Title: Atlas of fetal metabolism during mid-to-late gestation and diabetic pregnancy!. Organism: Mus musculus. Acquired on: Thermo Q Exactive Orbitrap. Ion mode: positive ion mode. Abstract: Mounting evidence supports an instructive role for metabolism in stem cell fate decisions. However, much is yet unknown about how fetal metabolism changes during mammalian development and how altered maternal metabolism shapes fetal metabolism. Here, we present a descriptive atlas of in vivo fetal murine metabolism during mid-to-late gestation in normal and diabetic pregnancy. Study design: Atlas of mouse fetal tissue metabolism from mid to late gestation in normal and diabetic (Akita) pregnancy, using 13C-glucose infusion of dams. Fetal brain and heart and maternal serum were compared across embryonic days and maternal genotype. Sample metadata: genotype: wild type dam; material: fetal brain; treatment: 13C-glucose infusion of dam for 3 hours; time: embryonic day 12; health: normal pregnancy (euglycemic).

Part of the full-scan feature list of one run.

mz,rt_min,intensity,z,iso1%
134.106,4.43,1.3e5,-,-
222.107,4.43,1.3e5,1,15
133.099,4.43,1.0e5,-,-
146.060,4.43,9.5e4,-,-
134.108,4.43,6.1e4,-,-
176.065,4.43,4.4e4,-,-
307.092,4.43,4.3e4,-,-
258.094,4.43,4.2e4,-,-
326.180,4.43,4.0e4,-,-
413.372,4.43,3.9e4,-,-
209.171,4.43,3.3e4,-,-
438.195,4.43,2.6e4,-,-
175.998,4.43,2.5e4,-,-
110.071,4.43,1.6e4,-,-
130.049,4.48,1.5e5,1,15
420.178,4.48,1.5e5,-,-
204.150,4.48,1.4e5,-,-
204.085,4.48,1.1e5,-,-
198.087,4.48,7.6e4,-,-
132.123,4.48,7.1e4,-,-
159.027,4.48,7.0e4,-,-
165.086,4.48,6.4e4,-,-
173.128,4.48,5.7e4,-,-
350.191,4.48,5.5e4,-,-
256.096,4.48,5.2e4,-,-
144.055,4.48,2.9e4,-,-
186.087,4.48,2.7e4,-,-
180.101,4.48,2.5e4,-,-
263.196,4.48,2.5e4,-,-
345.129,4.48,2.3e4,-,-
409.067,4.48,2.2e4,-,-
161.092,4.48,2.2e4,-,-
133.079,4.48,2.0e4,-,-
370.232,4.54,2.0e5,1,20
132.097,4.54,1.9e5,-,-
132.086,4.54,1.8e5,-,-
241.079,4.54,1.0e5,-,-
126.077,4.54,7.9e4,-,-
136.075,4.54,7.9e4,-,-
100.111,4.54,5.9e4,-,-
